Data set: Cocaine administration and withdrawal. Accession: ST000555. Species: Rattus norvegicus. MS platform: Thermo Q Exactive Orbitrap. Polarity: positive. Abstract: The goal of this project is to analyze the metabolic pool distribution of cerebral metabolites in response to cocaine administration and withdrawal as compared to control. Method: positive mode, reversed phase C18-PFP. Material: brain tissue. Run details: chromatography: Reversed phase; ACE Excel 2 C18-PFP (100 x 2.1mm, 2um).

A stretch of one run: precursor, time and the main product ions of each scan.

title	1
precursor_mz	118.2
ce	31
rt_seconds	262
72.1; 100 | 100.1; 2
$$$$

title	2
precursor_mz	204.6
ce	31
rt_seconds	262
60.1; 7 | 126.2; 5 | 145.2; 4 |
154.2; 5 | 158.1; 10 | 159.2; 7 |
160.1; 6 | 161.0; 41 | 169.0; 11 |
170.1; 16 | 172.0; 14 | 173.0; 13 |
176.3; 5 | 177.2; 7 | 179.1; 9 |
186.1; 65 | 187.1; 100 | 187.9; 6
$$$$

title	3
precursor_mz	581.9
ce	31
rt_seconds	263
221.1; 10 | 229.5; 8 | 243.1; 7 |
251.6; 12 | 265.1; 6 | 273.5; 9 |
291.1; 6 | 295.5; 8 | 300.1; 6 |
305.9; 12 | 320.4; 9 | 335.1; 9 |
349.8; 10 | 364.4; 7 | 540.9; 6 |
546.7; 13 | 561.4; 10 | 570.4; 100
$$$$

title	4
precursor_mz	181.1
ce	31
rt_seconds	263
133.1; 61 | 134.1; 100 | 135.1; 26 |
149.1; 33 | 152.1; 2 | 160.9; 2 |
162.0; 6 | 163.1; 13 | 164.2; 2
$$$$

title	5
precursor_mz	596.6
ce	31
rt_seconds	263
221.1; 12 | 229.6; 10 | 243.1; 9 |
251.7; 13 | 265.1; 9 | 273.5; 10 |
285.6; 8 | 291.4; 10 | 295.4; 9 |
300.2; 9 | 305.7; 10 | 317.4; 10 |
320.4; 15 | 335.2; 12 | 349.7; 14 |
561.5; 13 | 575.9; 9 | 585.1; 100
$$$$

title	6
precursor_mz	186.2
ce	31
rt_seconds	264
110.0; 85 | 111.1; 12 | 123.1; 17 |
126.0; 11 | 139.1; 12 | 140.1; 15 |
141.0; 16 | 143.0; 13 | 149.2; 9 |
151.0; 8 | 153.1; 18 | 154.0; 10 |
157.1; 18 | 159.0; 11 | 167.0; 90 |
168.1; 44 | 169.0; 100 | 170.0; 9
$$$$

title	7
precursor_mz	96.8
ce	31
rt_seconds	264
55.1; 81 | 67.1; 14 | 68.1; 3 |
69.1; 98 | 79.1; 100
$$$$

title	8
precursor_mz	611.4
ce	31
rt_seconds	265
221.2; 21 | 229.7; 18 | 243.2; 12 |
251.5; 18 | 265.2; 12 | 273.7; 21 |
291.3; 12 | 295.6; 16 | 300.2; 12 |
306.0; 20 | 317.5; 14 | 320.6; 26 |
335.2; 21 | 349.8; 12 | 570.5; 12 |
576.1; 20 | 590.9; 22 | 599.7; 100
$$$$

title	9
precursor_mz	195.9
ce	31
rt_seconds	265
151.1; 4 | 154.2; 3 | 163.9; 100 |
167.2; 3 | 177.1; 6 | 178.0; 6 |
179.1; 2
$$$$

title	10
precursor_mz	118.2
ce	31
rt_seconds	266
72.1; 100
$$$$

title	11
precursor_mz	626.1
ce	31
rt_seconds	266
221.1; 26 | 229.7; 16 | 243.2; 14 |
251.5; 22 | 265.1; 13 | 273.5; 20 |
291.1; 12 | 295.5; 21 | 305.8; 19 |
317.7; 19 | 320.6; 26 | 335.1; 20 |
349.8; 11 | 364.3; 17 | 379.2; 11 |
590.7; 20 | 605.4; 25 | 614.3; 100
$$$$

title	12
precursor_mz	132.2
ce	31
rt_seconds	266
86.1; 100
$$$$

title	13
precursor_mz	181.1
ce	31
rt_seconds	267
132.3; 4 | 133.2; 60 | 134.1; 100 |
135.1; 25 | 149.0; 47 | 160.9; 2 |
162.1; 5 | 163.1; 10
$$$$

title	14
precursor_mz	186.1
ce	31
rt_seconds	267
110.1; 66 | 111.1; 8 | 123.2; 20 |
125.1; 7 | 126.1; 8 | 139.2; 15 |
140.2; 8 | 143.1; 7 | 149.1; 10 |
151.2; 12 | 153.1; 14 | 154.1; 17 |
157.0; 18 | 158.1; 29 | 167.1; 100 |
168.3; 49 | 169.1; 80 | 170.0; 10
$$$$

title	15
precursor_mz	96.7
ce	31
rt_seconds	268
55.2; 100 | 67.2; 5 | 69.1; 70 |
79.1; 46
$$$$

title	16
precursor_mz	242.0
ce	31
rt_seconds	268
225.1; 100
$$$$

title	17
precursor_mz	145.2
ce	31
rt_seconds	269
85.1; 100 | 86.1; 7 | 98.2; 4 |
99.2; 13 | 101.0; 9 | 103.1; 5 |
117.1; 5 | 127.0; 91
$$$$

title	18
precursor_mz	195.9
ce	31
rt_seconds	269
89.1; 3 | 91.2; 3 | 105.1; 4 |
133.0; 3 | 135.1; 3 | 137.1; 2 |
149.1; 3 | 151.1; 56 | 152.1; 7 |
153.1; 2 | 154.2; 5 | 163.2; 25 |
164.0; 100 | 167.1; 4 | 168.1; 3 |
177.0; 12 | 178.1; 12 | 179.2; 4
$$$$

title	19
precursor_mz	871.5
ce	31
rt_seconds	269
757.1; 17 | 758.5; 66 | 782.2; 30 |
788.4; 39 | 799.7; 25 | 826.0; 100 |
826.8; 22 | 835.9; 27 | 837.8; 23 |
848.0; 43 | 849.0; 30 | 852.3; 35 |
853.6; 65 | 854.6; 35 | 855.4; 20 |
856.3; 19 | 857.7; 25 | 858.8; 25
$$$$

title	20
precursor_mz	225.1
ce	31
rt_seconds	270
119.2; 8 | 133.1; 100 | 134.2; 7 |
161.1; 44 | 162.2; 4 | 165.1; 9 |
174.1; 21 | 177.1; 3 | 179.0; 4 |
189.1; 6 | 192.1; 3 | 207.1; 54 |
208.1; 5
$$$$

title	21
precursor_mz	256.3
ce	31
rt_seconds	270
130.2; 18 | 199.2; 21 | 209.3; 27 |
210.3; 31 | 211.1; 39 | 212.1; 18 |
213.1; 40 | 223.9; 36 | 225.0; 35 |
227.0; 50 | 228.1; 16 | 229.1; 18 |
237.2; 100 | 238.1; 50 | 239.1; 68 |
240.2; 20 | 243.0; 17 | 256.4; 30
$$$$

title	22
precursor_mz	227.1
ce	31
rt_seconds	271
119.1; 7 | 120.2; 6 | 133.2; 75 |
134.1; 100 | 135.2; 6 | 161.2; 27 |
162.2; 51 | 163.2; 4 | 166.1; 11 |
167.2; 6 | 174.1; 11 | 175.1; 26 |
190.1; 7 | 191.1; 4 | 193.1; 4 |
208.1; 70 | 209.1; 53 | 210.2; 4
$$$$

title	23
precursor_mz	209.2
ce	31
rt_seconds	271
133.3; 12 | 134.1; 100 | 135.1; 26
$$$$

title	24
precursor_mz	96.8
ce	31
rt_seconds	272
55.1; 100 | 57.2; 4 | 67.2; 9 |
68.3; 6 | 69.2; 67 | 79.1; 52 |
97.1; 5
$$$$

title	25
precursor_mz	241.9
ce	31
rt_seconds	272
223.1; 2 | 225.1; 100
$$$$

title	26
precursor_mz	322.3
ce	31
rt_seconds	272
142.2; 3 | 152.2; 9 | 161.1; 5 |
164.1; 3 | 181.1; 2 | 193.1; 13 |
217.2; 3 | 259.2; 18 | 260.2; 3 |
263.2; 4 | 276.2; 100 | 277.2; 18 |
278.2; 14 | 279.2; 3 | 287.1; 5 |
304.4; 5 | 305.2; 10
$$$$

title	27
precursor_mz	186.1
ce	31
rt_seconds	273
109.5; 7 | 110.1; 87 | 111.0; 7 |
123.2; 12 | 126.0; 9 | 138.2; 8 |
139.1; 18 | 140.1; 11 | 141.1; 10 |
143.1; 12 | 149.1; 12 | 151.1; 8 |
153.1; 14 | 154.1; 12 | 157.0; 22 |
167.0; 100 | 168.2; 37 | 169.0; 63
$$$$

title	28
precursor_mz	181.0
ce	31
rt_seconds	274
132.1; 3 | 133.2; 70 | 134.1; 100 |
135.1; 20 | 149.0; 29 | 161.1; 3 |
162.1; 5 | 163.1; 9
$$$$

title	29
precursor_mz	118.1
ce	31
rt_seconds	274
72.1; 100 | 100.1; 2
$$$$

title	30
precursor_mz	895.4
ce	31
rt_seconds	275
527.2; 40 | 648.5; 39 | 671.3; 54 |
708.5; 60 | 822.9; 65 | 829.5; 46 |
841.3; 53 | 848.3; 100 | 860.8; 56 |
861.6; 36 | 868.4; 59 | 869.0; 63 |
872.8; 73 | 873.5; 66 | 874.8; 96 |
876.4; 81 | 884.6; 49 | 887.1; 49
$$$$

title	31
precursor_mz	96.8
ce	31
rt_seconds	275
55.2; 100 | 67.4; 5 | 69.1; 84 |
79.2; 62
$$$$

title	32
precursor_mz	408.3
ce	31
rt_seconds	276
173.1; 25 | 253.1; 7 | 271.2; 4 |
288.2; 14 | 289.1; 6 | 290.2; 3 |
306.2; 43 | 307.2; 4 | 316.1; 15 |
317.1; 2 | 334.1; 10 | 344.5; 2 |
345.3; 9 | 362.3; 100 | 363.3; 11 |
390.1; 3
$$$$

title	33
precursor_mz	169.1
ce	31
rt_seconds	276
107.2; 6 | 109.1; 5 | 123.1; 14 |
124.1; 3 | 125.1; 3 | 136.9; 58 |
141.1; 25 | 150.1; 84 | 151.1; 100 |
152.1; 5 | 154.8; 3
$$$$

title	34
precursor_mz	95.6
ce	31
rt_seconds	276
67.1; 100 | 68.0; 13 | 78.3; 22
$$$$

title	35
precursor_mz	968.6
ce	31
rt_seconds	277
417.4; 40 | 750.2; 25 | 827.4; 27 |
840.8; 34 | 854.3; 38 | 863.1; 35 |
868.5; 33 | 903.8; 50 | 920.8; 31 |
924.4; 52 | 925.8; 32 | 931.1; 28 |
940.6; 34 | 949.6; 83 | 950.7; 47 |
951.5; 100 | 952.7; 28 | 958.1; 41
$$$$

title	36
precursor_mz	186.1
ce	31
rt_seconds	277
110.2; 87 | 111.1; 11 | 123.2; 12 |
125.1; 8 | 126.2; 11 | 139.1; 15 |
140.2; 13 | 143.1; 8 | 149.2; 13 |
151.2; 8 | 153.0; 16 | 154.1; 11 |
157.2; 23 | 158.2; 9 | 167.1; 100 |
168.2; 46 | 169.0; 72 | 170.1; 9
$$$$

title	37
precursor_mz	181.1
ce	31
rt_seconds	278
132.1; 3 | 133.1; 62 | 134.1; 100 |
135.1; 21 | 149.0; 36 | 161.0; 2 |
162.1; 5 | 163.1; 9
$$$$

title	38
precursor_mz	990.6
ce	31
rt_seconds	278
456.3; 22 | 482.7; 27 | 552.0; 23 |
732.4; 30 | 833.4; 26 | 839.7; 27 |
843.5; 23 | 858.5; 31 | 859.5; 43 |
901.8; 28 | 908.5; 22 | 918.2; 48 |
954.4; 36 | 956.3; 23 | 961.7; 25 |
971.3; 67 | 972.6; 100 | 973.6; 97
$$$$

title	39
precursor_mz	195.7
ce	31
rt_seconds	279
89.1; 3 | 133.1; 4 | 137.1; 5 |
138.2; 3 | 139.2; 3 | 149.1; 5 |
150.1; 3 | 151.1; 20 | 152.2; 3 |
153.0; 3 | 154.2; 6 | 163.2; 34 |
164.0; 100 | 167.1; 7 | 168.2; 3 |
177.0; 19 | 178.1; 15 | 179.1; 3
$$$$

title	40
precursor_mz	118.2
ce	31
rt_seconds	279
72.1; 100
$$$$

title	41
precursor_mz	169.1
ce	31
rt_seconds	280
107.1; 4 | 109.1; 4 | 123.1; 12 |
125.1; 2 | 137.0; 65 | 140.1; 2 |
141.2; 24 | 150.1; 71 | 151.1; 100 |
152.1; 4 | 154.9; 3
$$$$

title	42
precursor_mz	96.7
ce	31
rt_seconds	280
55.1; 87 | 67.0; 11 | 69.1; 100 |
79.0; 100
$$$$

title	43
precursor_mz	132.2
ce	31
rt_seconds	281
86.1; 100
$$$$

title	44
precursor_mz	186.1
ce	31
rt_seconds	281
110.1; 89 | 111.2; 8 | 123.1; 18 |
126.1; 12 | 139.1; 16 | 140.2; 17 |
141.0; 8 | 143.1; 10 | 149.2; 14 |
151.2; 14 | 153.2; 21 | 154.0; 14 |
157.1; 15 | 158.2; 12 | 167.1; 99 |
168.2; 50 | 169.0; 100 | 170.0; 15
$$$$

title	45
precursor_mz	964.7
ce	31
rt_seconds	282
583.5; 37 | 611.7; 27 | 626.6; 26 |
700.1; 30 | 764.5; 23 | 796.9; 30 |
817.9; 30 | 821.5; 29 | 833.4; 36 |
840.8; 23 | 866.5; 50 | 905.8; 48 |
920.4; 52 | 930.3; 33 | 936.5; 25 |
945.4; 100 | 946.5; 87 | 947.5; 60
$$$$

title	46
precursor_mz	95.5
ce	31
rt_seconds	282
67.2; 100 | 68.1; 24 | 78.9; 23 |
95.1; 23
$$$$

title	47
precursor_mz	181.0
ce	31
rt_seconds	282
132.2; 4 | 133.2; 66 | 134.1; 100 |
135.2; 21 | 148.9; 35 | 161.0; 3 |
162.0; 5 | 163.1; 10
$$$$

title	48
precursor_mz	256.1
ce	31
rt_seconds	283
239.1; 100
$$$$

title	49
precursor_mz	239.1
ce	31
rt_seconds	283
133.2; 22 | 134.2; 2 | 147.1; 100 |
148.2; 9 | 175.2; 95 | 176.2; 9 |
179.2; 3 | 188.1; 5 | 206.1; 2 |
221.1; 20 | 222.2; 2
$$$$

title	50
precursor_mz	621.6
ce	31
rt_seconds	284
221.2; 45 | 295.6; 39 | 317.8; 51 |
319.2; 51 | 320.4; 50 | 344.0; 96 |
349.6; 69 | 354.5; 56 | 377.0; 49 |
384.3; 48 | 389.9; 37 | 398.6; 100 |
407.5; 38 | 428.1; 44 | 590.4; 37 |
604.8; 63 | 608.2; 55 | 609.4; 56
$$$$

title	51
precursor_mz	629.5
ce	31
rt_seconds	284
221.2; 30 | 229.7; 31 | 306.3; 32 |
314.8; 43 | 317.6; 45 | 320.0; 29 |
328.5; 55 | 329.6; 32 | 349.8; 34 |
350.6; 30 | 375.6; 34 | 380.8; 32 |
384.5; 100 | 399.0; 69 | 428.0; 40 |
458.6; 29 | 483.8; 33 | 605.1; 30
$$$$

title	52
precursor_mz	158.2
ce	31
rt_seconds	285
57.1; 3 | 102.1; 100 | 103.2; 5 |
116.1; 6 | 158.2; 3
$$$$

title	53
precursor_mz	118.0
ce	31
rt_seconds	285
72.1; 100 | 84.9; 3 | 100.0; 2
$$$$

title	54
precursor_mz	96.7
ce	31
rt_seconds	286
55.2; 82 | 67.2; 16 | 68.2; 9 |
69.2; 100 | 70.1; 2 | 79.1; 75
$$$$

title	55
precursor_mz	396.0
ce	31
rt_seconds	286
153.1; 100 | 216.9; 17 | 264.5; 44 |
265.2; 32 | 336.8; 21 | 337.9; 22 |
349.0; 34 | 350.4; 19 | 351.1; 23 |
353.0; 22 | 362.9; 33 | 364.0; 44 |
365.0; 35 | 367.1; 28 | 368.1; 27 |
377.2; 72 | 378.3; 53 | 379.3; 31
$$$$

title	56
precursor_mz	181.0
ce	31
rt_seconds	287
132.3; 4 | 133.2; 65 | 134.1; 100 |
135.1; 23 | 149.0; 30 | 152.1; 2 |
161.0; 3 | 162.1; 6 | 163.1; 9
$$$$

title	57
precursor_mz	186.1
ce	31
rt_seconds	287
110.1; 90 | 111.1; 10 | 123.2; 21 |
126.1; 8 | 139.1; 20 | 140.2; 12 |
141.2; 10 | 143.0; 12 | 149.2; 15 |
151.2; 9 | 153.1; 16 | 154.0; 15 |
157.1; 20 | 158.1; 10 | 167.1; 100 |
168.1; 46 | 169.0; 79 | 170.0; 7
$$$$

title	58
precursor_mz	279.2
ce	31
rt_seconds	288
201.1; 100 | 202.1; 11 | 219.1; 4 |
279.1; 7
$$$$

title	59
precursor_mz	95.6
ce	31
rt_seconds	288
67.1; 100 | 68.1; 36 | 86.2; 13
$$$$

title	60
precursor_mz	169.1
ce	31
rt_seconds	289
107.1; 4 | 109.1; 4 | 123.1; 13 |
125.1; 2 | 136.1; 4 | 137.0; 100 |
140.1; 3 | 141.1; 23 | 150.2; 53 |
151.1; 77 | 152.1; 4 | 155.0; 4
$$$$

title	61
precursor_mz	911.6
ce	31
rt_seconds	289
385.4; 21 | 502.6; 25 | 631.8; 31 |
647.2; 55 | 648.1; 22 | 684.3; 40 |
729.6; 25 | 797.4; 28 | 818.1; 40 |
853.6; 26 | 865.9; 30 | 866.5; 33 |
868.0; 61 | 871.1; 32 | 878.9; 30 |
892.6; 69 | 893.8; 100 | 904.1; 47
$$$$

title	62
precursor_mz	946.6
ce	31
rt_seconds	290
615.3; 20 | 687.7; 15 | 772.1; 23 |
826.6; 19 | 849.7; 15 | 857.3; 19 |
873.6; 31 | 886.8; 15 | 895.4; 45 |
901.6; 26 | 907.0; 16 | 910.4; 21 |
913.2; 20 | 917.5; 22 | 926.8; 40 |
928.1; 100 | 928.7; 15 | 929.4; 31
$$$$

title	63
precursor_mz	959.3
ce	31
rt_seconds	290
391.2; 19 | 449.9; 20 | 468.5; 29 |
710.5; 22 | 765.5; 25 | 821.4; 18 |
872.1; 25 | 887.7; 32 | 906.2; 43 |
921.4; 28 | 924.4; 19 | 925.9; 38 |
936.3; 23 | 939.4; 42 | 940.5; 100 |
941.5; 51 | 942.3; 41 | 944.8; 43
$$$$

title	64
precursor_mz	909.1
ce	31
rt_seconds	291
606.6; 13 | 678.3; 13 | 703.6; 26 |
761.3; 12 | 794.0; 15 | 837.0; 12 |
840.5; 42 | 863.9; 20 | 874.8; 16 |
876.0; 100 | 885.3; 51 | 886.2; 24 |
886.9; 17 | 889.5; 33 | 890.4; 42 |
891.6; 25 | 892.4; 58 | 896.7; 45
$$$$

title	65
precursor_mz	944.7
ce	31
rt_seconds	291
673.4; 23 | 728.9; 32 | 788.6; 31 |
826.8; 38 | 847.0; 47 | 857.5; 29 |
870.9; 40 | 872.9; 79 | 902.7; 42 |
905.6; 30 | 908.5; 59 | 909.8; 38 |
912.1; 35 | 925.7; 64 | 926.8; 89 |
927.7; 29 | 928.7; 100 | 932.3; 32
$$$$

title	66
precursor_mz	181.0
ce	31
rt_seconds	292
132.1; 3 | 133.1; 62 | 134.1; 100 |
135.1; 19 | 148.9; 14 | 161.0; 2 |
162.1; 5 | 163.1; 7
$$$$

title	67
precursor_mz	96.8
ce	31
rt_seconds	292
55.2; 78 | 67.1; 6 | 68.0; 3 |
69.1; 100 | 78.2; 2 | 79.1; 42 |
97.1; 5
$$$$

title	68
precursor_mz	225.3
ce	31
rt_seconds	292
83.1; 4 | 100.1; 100 | 101.2; 4 |
143.2; 6
$$$$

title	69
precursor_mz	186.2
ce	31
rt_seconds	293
57.1; 73 | 71.2; 100 | 85.1; 58 |
110.1; 76 | 111.1; 10 | 123.1; 17 |
139.2; 16 | 140.2; 12 | 143.0; 9 |
149.1; 12 | 153.0; 16 | 154.0; 12 |
155.1; 8 | 157.0; 17 | 167.1; 95 |
168.3; 41 | 169.1; 55 | 170.1; 9
$$$$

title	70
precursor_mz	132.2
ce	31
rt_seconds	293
86.2; 100 | 89.0; 2
$$$$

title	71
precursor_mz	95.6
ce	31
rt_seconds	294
55.2; 14 | 67.4; 100 | 68.2; 30 |
86.1; 35 | 95.4; 24
$$$$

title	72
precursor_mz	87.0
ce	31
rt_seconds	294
55.1; 7 | 59.0; 2 | 69.1; 100
$$$$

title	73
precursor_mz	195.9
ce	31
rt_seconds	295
89.2; 3 | 133.1; 3 | 135.2; 5 |
137.2; 4 | 149.1; 6 | 150.3; 5 |
151.1; 23 | 152.2; 3 | 153.1; 4 |
154.1; 6 | 163.1; 41 | 164.1; 100 |
165.1; 2 | 167.0; 9 | 168.1; 3 |
177.1; 19 | 178.1; 16 | 179.1; 6
$$$$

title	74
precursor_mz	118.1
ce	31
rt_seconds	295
72.2; 100
$$$$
